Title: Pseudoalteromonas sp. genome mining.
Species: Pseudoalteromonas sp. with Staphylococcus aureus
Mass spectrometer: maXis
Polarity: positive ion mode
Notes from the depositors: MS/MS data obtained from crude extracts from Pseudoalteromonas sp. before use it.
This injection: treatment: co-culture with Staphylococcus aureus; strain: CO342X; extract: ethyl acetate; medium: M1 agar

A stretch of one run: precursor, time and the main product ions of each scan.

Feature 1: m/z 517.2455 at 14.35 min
> 10 %: 499.254	473.272	474.280	500.260	291.170	475.265
≤ 10 %: 457.246	501.266	206.043	498.249	471.259	381.280	485.260	402.989	180.101	337.214	136.064	195.067

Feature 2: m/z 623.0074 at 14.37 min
> 10 %: 540.004	477.989	558.019	475.993	393.971	413.978	455.989	331.950	415.967	541.002
≤ 10 %: 287.949	291.938	292.922	351.963	457.979	352.947	269.929	329.965

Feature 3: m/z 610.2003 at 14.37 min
> 10 %: 567.204	585.213	549.187	569.196	551.189	568.202	561.332	188.106	587.214	543.324	544.322	525.306	356.109	539.203	562.328	372.147	493.196	521.188

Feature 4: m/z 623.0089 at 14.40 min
> 10 %: 540.004	477.989	558.013	475.994	393.971	541.009	455.988	415.969	331.955
≤ 10 %: 413.979	351.959	373.968	290.931	289.942	457.979	395.959	291.936	292.922

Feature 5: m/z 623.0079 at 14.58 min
> 10 %: 540.005	477.989	558.018	455.985	475.992	393.967	413.974	331.951	541.007	415.968	351.959
≤ 10 %: 333.947	289.941	329.960	287.945	290.927	395.960	353.952

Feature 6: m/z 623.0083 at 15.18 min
> 10 %: 540.005	477.989	558.018	393.969	475.993	455.986	413.977	331.952	415.976
≤ 10 %: 541.008	289.940	125.989	559.022	329.955	351.959	269.935	373.962	290.925

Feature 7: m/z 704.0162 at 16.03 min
> 10 %: 644.014	602.033	622.045
≤ 10 %: 583.198	617.045	646.001	382.741	445.780	566.157	333.154	207.087	362.818	624.872	553.892	479.691	533.019	623.013	486.738

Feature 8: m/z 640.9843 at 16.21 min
> 10 %: 602.031	540.728	465.697	582.684	617.972	601.770	467.787	532.813	583.911	544.039	461.825	534.685	418.891	482.801	209.043	455.042	454.180	525.035

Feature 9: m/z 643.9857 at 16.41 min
> 10 %: 602.023	549.187	309.145	464.036	580.967	542.996	319.156	495.477	459.971	154.973	311.982	556.712	626.839	286.792	552.042	322.988	358.771	356.791

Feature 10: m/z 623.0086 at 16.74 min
> 10 %: 540.007	477.989	558.016	393.969	475.993	455.986	413.977	331.952	415.973	541.008
≤ 10 %: 289.941	351.959	457.987	373.963	290.926	333.950	287.945	395.964

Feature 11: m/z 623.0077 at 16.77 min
> 10 %: 540.006	477.988	558.017	475.992	455.986	393.969	413.976	415.972	331.953	541.008
≤ 10 %: 351.959	289.944	457.980	353.954	269.931	290.924	559.018	329.958

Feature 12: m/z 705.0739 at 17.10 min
> 10 %: 644.007	645.006	622.013
≤ 10 %: 602.011	523.783	461.751	646.013	278.039	327.052	486.807	619.998	599.963	366.985	535.416	582.022	450.757	278.786	553.964

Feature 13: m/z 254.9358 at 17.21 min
> 10 %: 213.921	183.909	195.911	167.912	231.934	201.920	203.923	177.913
≤ 10 %: 165.900	193.913	240.966	221.937	253.098	219.206	186.945	215.921	232.890	218.002

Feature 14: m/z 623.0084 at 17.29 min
> 10 %: 540.005	477.987	558.017	475.991	393.969	455.985	413.974	415.972	541.009	331.952
≤ 10 %: 351.957	289.943	457.982	353.953	290.924	269.935	559.017	311.947

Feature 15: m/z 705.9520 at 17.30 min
> 10 %: 644.015	645.007
≤ 10 %: 622.050	602.031	395.040	481.927	447.387	562.050	416.795	601.983	515.725	406.785	680.710	600.219	686.964	686.084

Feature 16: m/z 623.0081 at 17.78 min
> 10 %: 540.005	477.989	558.016	393.970	475.992	455.986	413.976	415.973	331.953	541.008
≤ 10 %: 351.957	289.943	290.924	291.936	457.982	269.935	391.975	373.965

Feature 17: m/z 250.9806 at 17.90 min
> 10 %: 212.950	194.938	132.941	180.926	176.928	204.929	166.951	196.940	184.949	169.909	195.935	181.916	208.925	206.064	158.929	193.910
≤ 10 %: 164.893	145.091

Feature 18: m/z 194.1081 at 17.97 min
> 10 %: 135.041	107.048	130.922
≤ 10 %: 166.945	136.044	171.020	134.997	153.003	105.067	151.045	158.973	130.980	108.914	139.066	153.030	106.944

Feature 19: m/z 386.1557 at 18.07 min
> 10 %: 250.153	251.154	233.127
≤ 10 %: 98.095

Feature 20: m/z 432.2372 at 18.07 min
> 10 %: 137.068	182.127	387.193	221.164	249.157	388.182	250.144	183.124
≤ 10 %: 138.073	155.084	266.225	125.071	260.124	265.901	312.227	371.143	109.070	113.072

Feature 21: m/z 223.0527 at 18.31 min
> 10 %: 207.029	208.034	190.998	209.008	126.954	162.962	160.973	215.084	96.937	132.968	213.003	154.151	155.959	205.081	190.963	165.090	201.966	148.990

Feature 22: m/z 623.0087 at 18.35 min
> 10 %: 540.006	558.016	477.987	393.970	455.987	475.992	413.974	415.971	541.010	331.951
≤ 10 %: 457.982	351.960	289.943	291.937	269.935	333.946	290.926	352.943

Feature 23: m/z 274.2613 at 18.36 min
> 10 %: 256.263	254.249	257.271	177.128	182.114	124.074	169.120	190.875	231.265	134.072	123.085	252.041	244.157	158.937	258.141	255.250	212.949

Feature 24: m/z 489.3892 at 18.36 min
> 10 %: 444.348	445.353
≤ 10 %: 446.352	198.198	251.124	216.101	217.044	373.175	132.082	163.076	369.278	120.046	142.934	184.061	426.333	235.111	426.377	473.329

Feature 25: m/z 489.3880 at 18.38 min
> 10 %: 444.348	446.353	445.359
≤ 10 %: 315.182	175.036	98.090	416.990	169.095	401.253	212.133	352.237	221.110	350.719	296.055	254.281	413.716	344.961	448.334

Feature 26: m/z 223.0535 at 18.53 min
> 10 %: 207.030	209.008	208.029	190.998	132.045	207.097	137.964	187.961	177.167	178.082	126.090	120.077	180.914	178.141	131.077	142.930	210.007
≤ 10 %: 223.053

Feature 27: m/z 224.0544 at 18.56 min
> 10 %: 207.031	209.009	190.999	193.003	210.017	191.997
≤ 10 %: 163.110	211.011	162.098	135.002	194.995	99.040	205.125	180.979	197.078	96.973	138.947	137.016

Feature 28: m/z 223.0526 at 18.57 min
> 10 %: 207.029	209.009	208.034	191.000	107.085	211.012	164.953	200.933	209.940	137.965	164.982	209.067	192.995
≤ 10 %: 117.070	194.151	163.060	210.008	141.974

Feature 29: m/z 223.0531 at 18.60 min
> 10 %: 190.998	207.029	209.009	208.031	191.993	193.002	137.961	169.033
≤ 10 %: 141.939	211.001	143.036	189.017	180.978	148.003	137.004	137.022	165.032	148.964

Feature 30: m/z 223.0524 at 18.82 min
> 10 %: 190.998	207.032	209.008	208.034	210.010	211.009	133.013	164.980	192.996
≤ 10 %: 165.018	192.003	162.970	143.083	196.971	149.042	163.957	184.097	182.183

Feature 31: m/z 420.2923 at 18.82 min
> 10 %: 136.073	165.052	182.077	123.041	147.041	119.049
≤ 10 %: 166.059	381.280	137.076	382.295	148.076	411.187	231.134	297.881	138.101	336.238	299.126	167.062

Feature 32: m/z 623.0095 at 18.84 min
> 10 %: 540.008	477.991	558.018	393.971	475.990	455.991	415.971	331.950	413.977	541.009
≤ 10 %: 351.961	289.940	373.965	457.984	269.931	291.940	353.950	478.984

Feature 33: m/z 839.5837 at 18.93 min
> 10 %: 182.078	136.074	165.052	420.306	183.083	421.317
≤ 10 %: 166.058	421.267	424.271	137.077

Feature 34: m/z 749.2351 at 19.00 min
> 10 %: 659.275	660.268	182.077	704.261	464.304	212.156	613.256	464.279	136.075	111.086	569.257	177.050	747.351	187.146	499.244	202.096	551.734	158.123

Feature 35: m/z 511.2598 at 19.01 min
> 10 %: 164.031	326.172	493.269	321.183	166.081	138.055	187.144	279.170	494.266	251.175	475.255	173.128	261.163	100.039	303.173	273.081	182.041	109.099

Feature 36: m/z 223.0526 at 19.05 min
> 10 %: 207.032	191.000	209.009	162.966	149.028	165.108	208.022	155.973	131.082	105.066	114.947	117.020	132.064	164.973	214.947	133.064	209.085	145.103

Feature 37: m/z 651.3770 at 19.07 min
> 10 %: 615.421	616.427
≤ 10 %: 617.436	414.379	395.361	622.029	241.196	233.167	397.378	215.175	279.225	295.159	309.187	117.096	569.211	396.371	278.174	339.185

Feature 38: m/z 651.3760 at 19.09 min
> 10 %: 615.423	616.425
≤ 10 %: 617.426	396.367	395.364	442.292	337.231	228.140	283.245	618.425	319.218	107.084	353.191

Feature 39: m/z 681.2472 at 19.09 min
> 10 %: 591.278	545.260	635.264	679.412	636.268	325.745	288.157	678.342	532.283	607.330	252.159	95.087	111.080	638.479	348.765	576.352	191.123	561.337

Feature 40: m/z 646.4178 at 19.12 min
> 10 %: 395.362	413.378	234.073	434.239	283.244	396.367	599.302	159.116	241.194	431.347	147.110	325.294	627.307	337.239	95.087	414.384	256.213	433.340

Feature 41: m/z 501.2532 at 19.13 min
> 10 %: 499.257	206.041	356.134	337.232	338.236	238.115	357.137	151.111	269.128	202.075	347.175	195.104	205.050	285.094	336.854	274.244	262.112	456.202

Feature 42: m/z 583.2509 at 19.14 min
> 10 %: 538.884	321.236	395.203	558.010	343.179	169.090	537.294	464.282	102.065	309.141	364.201	162.050	165.127	472.431	155.007	329.217	313.216	525.346

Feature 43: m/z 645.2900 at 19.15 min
> 10 %: 234.072	434.229	395.369	599.308	600.314	413.379	627.307	173.133	414.378	489.278	435.241	149.128	181.079	159.111	187.143	237.138	167.091	195.091

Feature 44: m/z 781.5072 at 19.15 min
> 10 %: 779.519	117.088	501.276	621.417
≤ 10 %: 168.106	679.451	153.108	384.171	189.085	663.373	124.077	505.332	179.145	449.295	309.237	133.064	212.135	256.975

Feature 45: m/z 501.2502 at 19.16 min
> 10 %: 499.255	206.040	466.246	356.136	485.300	337.221	98.992	326.324	162.129	286.995	125.092	456.350	323.108	278.122	338.238	445.275	457.268	184.069

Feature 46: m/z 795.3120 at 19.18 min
> 10 %: 477.271	749.334	706.352	175.132	555.242	473.252	237.172	195.113	499.261	215.140	493.665	353.172	295.261	168.099	198.987	750.336	381.251	464.273

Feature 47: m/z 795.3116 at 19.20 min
> 10 %: 705.355	679.459	749.334	297.131	224.146	197.077	173.074	706.346	209.109	517.279	464.302	102.067	370.252	533.254	728.412	283.244	793.534	338.213

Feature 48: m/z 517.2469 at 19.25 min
> 10 %: 499.257	473.273	206.041	500.255	515.235	471.267	474.282	351.240
≤ 10 %: 293.190	188.149	336.220	445.286	207.058	403.035	151.066	481.246	191.921	271.097

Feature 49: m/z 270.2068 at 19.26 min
> 10 %: 225.156	207.147	168.098	140.103	226.163
≤ 10 %: 167.117	141.049	226.137	178.133	141.108	192.090	97.067	224.012	98.063	151.066	226.084	182.075	258.177

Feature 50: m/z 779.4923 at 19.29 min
> 10 %: 197.082	252.983	270.985	254.961	133.084	759.558	760.568	263.126	121.098	238.973	256.965	186.106	182.095	198.082	763.531	233.175	257.974	143.103

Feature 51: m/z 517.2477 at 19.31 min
> 10 %: 499.258	500.259	473.273	206.036	455.268	120.080	515.248	356.140	474.272	231.026	205.062	351.244	381.280	166.095
≤ 10 %: 489.235	208.958	501.267	515.290

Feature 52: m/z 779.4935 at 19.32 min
> 10 %: 197.077	256.978	168.103	238.964	254.958	759.562	409.287	252.978	274.991	109.094	175.094	270.998	760.579	268.974	237.114	499.254	291.210	478.289

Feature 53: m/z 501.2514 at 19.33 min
> 10 %: 499.263	206.042	461.274	485.297	103.125	457.233	227.028	207.006	318.005	249.005	372.251	461.248	484.259	223.203	207.035	463.326	399.678	279.161

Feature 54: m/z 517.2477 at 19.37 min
> 10 %: 499.258	500.255	481.237	445.281	473.283	474.270	356.128	501.259	224.096	456.248	515.246	482.249	381.280
≤ 10 %: 293.188	474.325	183.092	328.111	335.198

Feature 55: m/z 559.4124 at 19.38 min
> 10 %: 521.238	291.190	306.215	305.221	292.195	517.285	305.202	499.282	257.148	517.261	136.063	220.205	120.043	171.149	125.098	239.114	269.205	279.173

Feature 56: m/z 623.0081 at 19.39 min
> 10 %: 540.005	477.989	558.015	455.984	393.968	475.992	331.953	413.973	541.007	351.956	166.083	415.968
≤ 10 %: 269.933	394.232	194.079	559.314	412.239	289.941

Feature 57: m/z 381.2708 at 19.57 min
> 10 %: 291.171	336.226	234.109	225.157	337.228	235.140	126.089	293.190	279.165	206.116	292.166	180.094	206.075	112.072	280.169
≤ 10 %: 137.061	178.084	178.116

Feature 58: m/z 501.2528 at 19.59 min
> 10 %: 499.260	206.042	460.275	485.314	461.279	208.191	113.851	248.099	481.261	484.236	233.034	182.113	229.799	188.029	337.211	271.221	165.063	459.258

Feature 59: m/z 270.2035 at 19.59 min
> 10 %: 225.157	168.098	207.146	167.116	226.163	140.108	226.146	179.117
≤ 10 %: 98.061	231.127	227.142	169.103	131.077	224.112	212.241	227.170	226.213	190.134

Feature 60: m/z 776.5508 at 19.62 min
> 10 %: 197.080	759.553	238.972	256.984	252.980	679.458	269.229	223.060	187.141	270.993	254.960	175.112	195.100	621.428	147.112	233.174	199.144	185.131

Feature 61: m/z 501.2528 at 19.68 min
> 10 %: 499.254	206.042	486.316	248.097	485.329	483.267	283.121	229.162	212.024	253.152	293.139	231.068	193.080	343.130	143.078	441.168	205.118	462.286

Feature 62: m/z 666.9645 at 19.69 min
> 10 %: 173.149	115.110	505.349	233.171	117.090	231.191	487.332	185.131	663.450	427.305	116.114	621.455	344.237	371.239	157.118	533.384	172.108	221.141

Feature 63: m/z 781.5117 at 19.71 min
> 10 %: 779.532	554.005	583.893	270.993	554.996	286.162	760.558	229.108	238.967	175.131
≤ 10 %: 102.066	778.506	447.294	563.380	777.465	133.083	177.104	737.526

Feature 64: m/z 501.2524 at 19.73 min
> 10 %: 499.254	206.038	457.275	248.096	461.282	334.241	182.045	228.985	136.105	484.268	459.267	356.145	485.317	483.260	201.068	124.087	462.292	121.026

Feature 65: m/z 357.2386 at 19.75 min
> 10 %: 339.240	136.110	246.183	340.244	207.195	97.085
≤ 10 %: 311.247	247.191	108.085	150.124	296.229	341.246	264.197	148.075	190.117	311.197	206.186	162.091

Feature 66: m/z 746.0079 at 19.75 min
> 10 %: 157.119	117.089	273.202	215.163	737.491	158.122	175.130	186.121	429.275	539.245	233.173	563.375	621.418	115.073	505.331	302.208	168.107	679.461

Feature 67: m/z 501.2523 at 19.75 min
> 10 %: 499.261	485.303	459.263	206.040	149.024	109.101	461.280	194.018	368.147	443.333	447.232	233.086	137.069	463.327	212.029	441.011	471.263	473.282

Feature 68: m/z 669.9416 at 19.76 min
> 10 %: 117.089	173.152	233.173	115.106	231.197	255.156	371.242	146.094	603.418	243.183	289.238	667.781	389.251	311.215	622.038	174.154	667.286	667.475

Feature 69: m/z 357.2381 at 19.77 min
> 10 %: 339.241	136.110	246.185	340.250	311.244	137.115	207.197	150.090	148.072
≤ 10 %: 97.089	311.194	110.096	190.119	150.126	192.174	149.081	151.139	230.182

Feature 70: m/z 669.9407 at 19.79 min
> 10 %: 173.149	667.307	289.231	667.239	115.114	157.102	256.053	429.278	371.242	648.551	117.089	233.169	667.517	563.367	389.262	175.112	505.338	166.129

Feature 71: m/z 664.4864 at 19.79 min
> 10 %: 173.153	117.089	231.193	115.109	233.174	185.132	662.389	157.119	289.237	275.155	429.267	272.198	622.030
≤ 10 %: 390.249	554.372	563.379	407.308	168.104

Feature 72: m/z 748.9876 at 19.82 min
> 10 %: 747.487	197.130	215.163	747.362	747.174	124.080	117.090	737.506	438.287	157.120	526.361	190.121	389.250	175.115	168.100	206.137	293.201	447.299

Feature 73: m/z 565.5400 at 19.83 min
> 10 %: 282.277	310.308	309.319	311.313	281.288	327.334	283.280	299.307
≤ 10 %: 563.365	279.233	328.338	300.314	235.098	381.254	485.246	335.061	267.114	151.110

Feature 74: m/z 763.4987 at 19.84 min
> 10 %: 679.461	563.379	190.119	197.080	621.411	173.114	447.293	117.088	761.488	438.805	409.267	761.580	737.514	522.236	521.233	537.349	175.126	371.232
